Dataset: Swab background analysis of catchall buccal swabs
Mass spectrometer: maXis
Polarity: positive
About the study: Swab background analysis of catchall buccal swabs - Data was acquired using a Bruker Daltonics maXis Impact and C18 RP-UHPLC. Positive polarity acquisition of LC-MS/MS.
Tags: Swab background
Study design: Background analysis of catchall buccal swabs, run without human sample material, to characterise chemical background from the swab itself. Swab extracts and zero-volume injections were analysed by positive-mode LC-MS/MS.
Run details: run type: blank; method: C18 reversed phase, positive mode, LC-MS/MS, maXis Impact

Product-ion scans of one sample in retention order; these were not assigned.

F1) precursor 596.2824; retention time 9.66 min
596.282	100
149.045	11
103.076	9
147.068	8
319.174	5
225.044	4
239.094	4
593.502	4
150.045	4
407.218	3
167.058	3
222.086	2
356.074	2
345.184	2
240.094	2
207.087	2

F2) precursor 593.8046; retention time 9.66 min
103.076	100
167.054	48
149.044	47
147.101	46
225.045	41
285.008	40
319.173	40
237.079	38
239.091	38
221.084	35
299.060	35
355.070	34
133.087	29
147.050	29
262.251	28
104.079	23
281.051	23
189.092	23

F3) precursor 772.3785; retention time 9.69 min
772.377	100
103.075	15
147.103	7
184.075	5
237.080	4
769.893	3
671.321	3
281.101	3
363.196	3
181.071	3
319.174	3
451.247	2
195.110	2
238.083	2
299.072	2
539.246	2
120.964	2
701.321	2

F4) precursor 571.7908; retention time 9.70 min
103.077	100
149.045	55
239.098	49
523.220	30
320.166	29
299.057	28
225.041	27
275.146	26
167.055	25
319.177	23
553.282	23
345.188	22
363.196	22
355.065	21
237.079	20
509.267	20
391.203	20
147.102	20

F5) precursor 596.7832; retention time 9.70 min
596.783	100
593.489	31
151.088	22
103.076	21
363.195	18
167.055	17
594.495	17
593.412	16
149.048	14
389.214	14
101.073	13
579.534	13
117.090	13
115.086	13
151.051	13
254.108	13
589.223	13
148.998	13

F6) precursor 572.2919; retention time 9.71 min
103.075	100
239.095	74
149.043	37
147.067	37
104.078	36
319.177	33
167.054	33
553.278	33
356.070	30
221.083	29
147.103	28
150.045	27
553.196	27
123.091	24
207.086	24
299.057	24
238.076	23
553.501	23

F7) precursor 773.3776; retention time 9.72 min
773.378	100
103.076	15
237.080	9
147.101	7
385.270	5
363.200	5
319.170	4
283.049	4
275.147	4
239.074	4
495.276	4
225.039	4
177.114	4
231.118	3
147.066	3
238.079	3
151.098	3
191.073	3

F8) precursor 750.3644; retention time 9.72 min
750.363	100
103.075	29
147.104	7
337.266	5
275.145	4
386.278	4
149.044	4
385.270	3
103.019	3
207.041	3
495.271	3
87.047	3
151.084	3
748.682	3
225.054	3
151.022	3
237.080	3
309.276	3

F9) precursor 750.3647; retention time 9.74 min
750.364	100
103.076	18
147.100	7
237.081	5
207.086	4
319.171	4
363.198	4
147.046	4
583.275	4
91.056	4
363.284	3
225.042	3
164.005	3
275.145	3
389.217	3
104.079	3
386.277	3
627.304	3

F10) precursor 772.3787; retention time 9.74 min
772.379	100
103.075	18
147.102	6
407.223	6
451.253	6
147.046	6
275.145	5
191.121	5
237.081	5
319.170	5
89.058	4
363.197	4
129.070	4
495.269	4
299.058	4
163.059	4
175.062	4
184.071	4

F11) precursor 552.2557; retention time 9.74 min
552.257	100
280.265	19
149.044	15
239.095	12
281.264	10
103.074	9
147.065	8
167.057	8
225.043	7
550.627	7
237.078	6
298.272	6
539.248	5
479.193	5
221.083	5
268.987	5
319.167	5
405.285	5

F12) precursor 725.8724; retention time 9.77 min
103.077	100
363.290	99
337.272	71
309.279	66
238.081	52
723.698	50
724.369	49
231.123	49
495.278	48
361.267	48
299.062	48
363.198	48
251.109	47
225.041	46
310.285	46
724.037	44
237.078	43
163.060	40

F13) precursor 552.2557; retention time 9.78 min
552.253	100
280.260	22
231.133	13
167.053	12
147.069	11
149.043	10
550.623	10
412.348	8
387.215	7
240.090	7
275.145	7
319.177	7
103.078	7
207.089	6
282.131	6
496.268	6
223.079	6
298.336	6

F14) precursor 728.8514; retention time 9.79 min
728.852	100
103.075	19
184.074	16
147.101	11
309.274	10
363.289	6
310.279	6
237.081	6
299.060	5
355.062	4
337.278	4
319.169	4
415.040	4
365.261	3
275.147	3
279.266	3
181.070	3
727.332	3

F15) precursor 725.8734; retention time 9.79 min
103.076	100
363.287	72
309.278	47
724.016	36
133.089	32
147.101	28
723.681	28
337.274	27
319.178	25
281.046	25
310.280	23
189.093	23
135.116	22
164.007	22
207.028	21
237.075	21
338.278	20
185.119	20

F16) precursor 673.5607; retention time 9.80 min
673.561	100
671.541	9
283.260	6
671.287	6
147.046	6
103.076	5
147.101	4
670.318	3
253.053	3
494.491	3
282.051	3
299.059	3
670.812	3
133.086	3
101.047	3
671.402	3
355.076	3
671.781	2

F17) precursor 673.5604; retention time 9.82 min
673.561	100
671.541	8
283.260	6
309.276	6
671.279	5
653.583	5
495.287	4
671.379	4
363.200	4
103.074	4
147.101	3
184.072	3
670.810	3
147.044	3
494.484	3
284.263	3
299.063	3
407.217	2

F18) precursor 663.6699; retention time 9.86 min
103.076	100
407.228	65
104.079	64
495.273	61
133.085	49
145.070	48
275.142	48
147.045	45
451.254	44
355.068	43
439.205	42
147.101	40
237.074	38
612.265	35
235.154	34
649.581	30
177.112	29
167.056	28

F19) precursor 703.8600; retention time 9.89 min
309.277	100
339.290	57
184.074	54
103.075	50
340.288	28
702.276	24
124.080	21
337.266	20
561.518	20
147.104	20
275.148	19
279.266	19
319.176	19
266.280	19
310.282	18
121.102	16
297.043	16
671.315	15

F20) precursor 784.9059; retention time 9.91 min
103.075	100
147.101	91
173.100	54
133.085	39
783.051	38
783.394	33
147.048	31
221.087	30
782.724	28
782.387	27
104.081	27
225.045	26
627.350	26
521.279	25
451.246	25
299.069	25
151.084	25
407.224	25

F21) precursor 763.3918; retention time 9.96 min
103.076	100
147.101	91
173.100	37
147.047	31
191.128	26
151.085	25
233.123	21
495.278	20
145.068	20
299.060	20
226.045	19
389.213	19
133.067	19
523.300	18
117.090	18
195.109	18
359.025	17
429.086	17

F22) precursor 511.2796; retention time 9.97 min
142.939	100
509.289	16
368.222	14
148.048	13
347.219	12
447.857	11
176.158	11
196.148	11
460.479	11
161.150	10
254.247	10
144.935	9
365.795	9
451.248	9
111.117	9
147.119	9
170.156	9
147.046	9

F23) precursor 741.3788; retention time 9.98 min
103.076	100
147.101	45
104.079	33
151.084	27
147.048	25
739.359	17
738.367	15
89.060	14
299.060	14
207.088	14
225.042	14
221.088	14
359.031	12
207.035	12
173.097	12
539.292	12
738.688	12
163.063	11

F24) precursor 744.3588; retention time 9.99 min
744.357	100
103.076	22
147.101	16
299.056	9
151.085	8
741.380	7
129.072	6
104.078	6
268.141	6
741.880	5
269.142	5
237.080	5
742.375	5
225.044	5
167.056	4
249.076	4
143.095	4
475.199	4

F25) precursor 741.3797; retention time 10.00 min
103.075	100
147.102	51
173.099	46
151.083	42
299.060	37
147.048	30
239.095	29
738.699	29
129.073	23
221.080	22
167.053	22
133.084	21
225.042	20
738.359	19
89.059	18
195.049	18
240.099	17
389.214	17

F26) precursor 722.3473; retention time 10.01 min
722.345	100
103.076	18
147.102	10
407.230	8
151.086	7
389.208	7
239.105	6
173.097	6
720.341	6
163.059	5
129.074	4
225.042	4
641.320	4
319.172	4
221.086	4
345.201	4
495.277	4
237.078	4

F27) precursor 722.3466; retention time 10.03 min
722.344	100
103.076	19
147.101	12
149.048	11
239.090	8
641.323	5
281.049	5
148.053	5
223.088	4
147.046	4
716.356	4
173.098	4
433.243	4
477.269	4
207.083	4
251.078	4
281.240	4
195.109	4

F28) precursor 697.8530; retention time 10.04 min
103.075	100
173.098	34
299.061	34
129.072	27
151.084	25
147.101	24
221.084	24
147.048	23
407.229	23
301.159	21
225.045	20
675.236	20
239.094	19
389.210	19
195.108	19
232.120	19
181.075	18
429.084	18

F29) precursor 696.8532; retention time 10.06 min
103.075	100
147.103	66
147.049	58
341.017	43
694.992	41
237.081	41
239.095	36
149.046	35
695.333	31
151.086	30
694.669	27
221.082	26
173.096	26
281.102	25
89.060	25
249.077	24
225.044	23
359.032	23

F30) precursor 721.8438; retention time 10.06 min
721.845	100
147.101	11
103.075	10
151.087	8
221.084	7
225.042	5
149.045	5
115.078	5
477.277	5
232.124	4
451.253	4
715.352	4
129.072	4
287.143	4
355.064	4
191.077	3
195.113	3
133.085	3

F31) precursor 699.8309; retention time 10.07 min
699.832	100
103.075	16
221.086	7
147.051	5
657.281	4
407.229	4
167.053	4
149.045	3
191.073	3
319.174	3
477.270	3
225.042	3
237.078	3
363.199	3
525.190	3
238.085	3
691.770	3

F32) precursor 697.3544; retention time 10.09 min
103.076	100
147.102	49
299.070	39
149.045	35
225.042	35
363.186	30
221.085	29
237.082	26
694.349	24
671.327	24
641.336	23
694.468	23
451.250	23
694.668	22
191.075	21
695.338	21
249.077	21
643.240	21

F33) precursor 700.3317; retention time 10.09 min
700.330	100
147.102	11
103.075	10
339.292	8
149.045	7
239.093	7
237.078	6
407.238	5
221.083	5
243.130	5
299.062	5
117.090	4
451.247	4
151.087	4
129.072	4
698.699	4
673.237	4
355.071	4

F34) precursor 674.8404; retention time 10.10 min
103.076	100
225.043	36
149.044	34
221.084	31
239.095	26
147.048	22
147.102	22
189.095	21
237.078	20
150.047	19
281.111	19
359.027	17
227.020	17
299.058	16
145.067	16
597.224	16
389.214	16
173.096	15

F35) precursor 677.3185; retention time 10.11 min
677.318	100
103.075	13
149.044	9
239.095	8
221.083	6
674.560	4
355.068	4
389.215	4
147.101	4
147.065	3
672.330	3
167.059	3
249.081	3
210.113	3
309.282	3
117.090	3
173.097	3
674.241	3

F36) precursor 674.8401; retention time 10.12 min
103.076	100
147.100	56
225.044	52
221.082	52
299.061	51
389.215	43
147.064	42
167.052	41
239.095	40
151.086	38
345.190	36
149.049	35
355.068	33
133.087	30
237.080	29
240.095	29
149.071	29
159.099	28

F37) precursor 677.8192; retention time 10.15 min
677.818	100
103.075	13
239.096	7
221.084	6
225.045	6
147.104	6
149.044	5
147.046	5
433.239	4
345.190	4
363.201	4
281.243	4
309.280	4
151.083	4
243.119	4
434.238	3
451.249	3
287.143	3

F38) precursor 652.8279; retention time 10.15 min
103.077	100
239.097	57
147.105	48
221.084	45
149.047	32
147.064	31
345.186	29
133.088	29
147.046	27
627.304	27
207.032	26
177.038	24
237.078	24
167.055	23
302.164	23
210.107	22
160.089	21
306.161	21

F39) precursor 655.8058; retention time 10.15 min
655.805	100
103.075	16
149.045	7
345.189	6
239.097	6
221.085	5
225.044	5
249.078	5
237.076	5
147.048	5
240.095	5
231.130	5
626.467	5
641.257	5
613.251	4
643.248	4
389.213	4
238.076	4

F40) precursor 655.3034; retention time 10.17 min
655.305	100
103.076	26
363.198	6
221.084	6
149.045	5
147.048	5
147.065	5
239.095	4
147.102	4
345.187	4
237.082	4
643.248	4
583.267	4
389.213	4
627.302	4
283.133	4
641.330	3
193.072	3

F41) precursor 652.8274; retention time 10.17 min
103.077	100
149.044	49
147.101	45
239.097	33
225.040	32
167.054	24
319.174	22
305.160	21
387.329	20
249.073	19
363.199	18
301.062	17
103.096	16
597.326	16
189.094	16
359.026	16
147.065	16
251.059	16

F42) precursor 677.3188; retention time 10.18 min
677.314	100
103.075	25
149.042	17
147.102	14
226.052	13
281.246	13
159.100	12
451.246	12
104.080	12
319.168	11
191.135	11
151.085	10
239.094	10
309.273	10
389.202	10
289.215	10
609.456	10
452.251	9

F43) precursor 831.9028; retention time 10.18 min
831.901	100
103.075	21
147.102	11
275.146	6
829.919	6
129.072	5
151.081	5
173.100	4
299.064	4
363.201	4
223.071	4
189.095	4
789.371	3
237.081	3
251.109	3
818.384	3
451.246	3
641.333	3

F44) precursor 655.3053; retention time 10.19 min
655.305	100
103.078	8
477.260	8
151.083	6
239.094	6
149.046	6
221.087	5
207.031	5
167.057	4
345.187	4
597.241	4
159.117	4
254.099	4
641.342	4
147.065	4
242.105	4
599.219	4
627.297	4

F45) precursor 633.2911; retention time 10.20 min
633.290	100
225.044	14
149.045	10
103.076	10
239.093	10
133.087	8
628.293	6
167.056	6
345.191	5
627.297	5
597.242	5
147.053	5
359.028	5
104.081	5
627.242	5
199.094	4
631.396	4

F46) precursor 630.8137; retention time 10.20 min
103.075	100
239.096	66
221.086	57
319.170	43
359.038	34
299.056	31
311.094	29
149.043	28
147.099	27
225.043	25
283.265	20
605.482	19
275.144	19
451.249	18
127.153	18
129.073	18
429.083	17
597.327	17

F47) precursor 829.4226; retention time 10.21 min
103.075	100
147.101	95
319.170	38
195.106	36
151.086	35
191.074	32
299.060	31
237.075	27
285.014	27
189.092	25
407.229	25
225.047	25
168.057	24
208.035	24
232.122	24
163.062	24
133.091	23
233.123	22

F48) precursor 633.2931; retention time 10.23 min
633.293	100
239.094	11
225.043	8
495.433	5
151.039	5
275.145	5
103.074	5
363.199	5
309.282	5
221.090	5
167.055	4
630.478	4
149.050	4
89.058	4
191.069	4
631.484	4
627.315	4
572.981	4

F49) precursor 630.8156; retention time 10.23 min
103.075	100
221.086	63
553.285	59
275.150	53
145.066	50
628.398	48
237.078	48
149.044	47
359.023	44
167.054	43
281.046	42
133.084	40
628.222	39
219.083	34
335.078	34
626.935	34
147.047	34
240.088	32

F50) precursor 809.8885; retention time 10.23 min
809.889	100
807.394	13
103.076	12
237.075	9
147.102	8
363.202	5
627.295	5
226.047	4
807.927	4
175.059	4
806.737	4
807.733	4
328.157	4
191.084	4
147.051	3
789.735	3
227.041	3
803.332	3

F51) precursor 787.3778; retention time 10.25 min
787.374	100
103.077	20
147.102	5
226.039	4
783.720	4
237.078	4
165.063	4
299.060	4
319.173	3
364.202	3
745.336	3
129.073	3
275.148	3
146.096	3
147.054	3
191.129	3
155.036	3
183.070	3

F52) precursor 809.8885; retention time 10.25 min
809.887	100
103.076	14
147.100	11
237.079	10
807.071	9
807.723	8
808.057	7
295.142	5
309.280	5
478.278	4
672.332	4
806.719	4
430.159	4
451.241	4
792.760	4
807.403	4
145.071	4
717.429	4

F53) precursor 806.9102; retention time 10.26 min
103.076	100
147.101	44
363.196	37
147.054	36
237.076	36
153.086	28
299.060	27
249.084	24
133.084	24
356.070	22
275.143	22
775.358	21
451.247	21
359.024	20
191.074	19
195.046	19
357.069	19
319.176	19

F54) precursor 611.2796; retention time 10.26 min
611.277	100
103.074	19
609.360	14
363.195	12
584.282	10
600.232	10
239.092	9
609.319	8
353.240	8
584.244	8
133.090	8
150.139	8
309.109	8
322.113	8
319.183	8
526.434	8
139.147	7
189.035	7

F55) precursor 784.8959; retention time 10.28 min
103.077	100
147.101	62
151.084	35
129.071	33
433.240	33
147.049	31
782.697	31
237.080	30
299.066	28
226.049	28
311.093	27
298.056	27
733.693	26
324.100	26
89.062	25
207.032	24
275.145	24
191.123	24

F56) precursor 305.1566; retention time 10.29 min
305.158	100
303.147	24
105.071	14
180.008	12
135.117	10
229.055	10
162.080	10
126.093	9
177.162	9
107.082	8
178.119	8
271.154	8
107.045	8
149.130	7
303.185	7
117.084	7
134.939	7
173.131	7

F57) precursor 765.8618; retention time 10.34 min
765.866	100
103.076	23
311.101	12
299.069	10
763.006	8
281.104	8
133.097	7
147.104	7
407.229	7
225.041	7
466.232	7
233.123	7
227.056	6
477.165	6
151.083	6
231.122	6
587.281	6
751.017	6

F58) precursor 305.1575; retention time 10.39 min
305.157	100
303.141	16
161.100	10
118.953	10
177.094	9
107.049	9
148.100	8
183.091	8
277.168	8
211.106	8
213.092	8
217.160	8
224.061	8
244.174	7
207.075	7
208.110	7
164.079	7
205.117	7

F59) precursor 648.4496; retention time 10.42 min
648.448	100
309.274	24
204.116	12
646.633	12
289.229	12
257.170	11
111.017	11
191.116	11
172.097	11
495.412	10
487.058	10
645.543	10
616.097	10
646.668	10
355.062	10
645.659	10
631.566	9
645.966	9

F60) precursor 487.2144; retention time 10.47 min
487.215	100
172.101	25
254.096	18
485.349	16
221.134	11
212.156	10
252.878	10
451.135	10
161.060	9
471.814	9
190.112	8
399.166	8
411.232	8
115.075	8
293.233	8
417.217	8
91.051	8
208.035	8
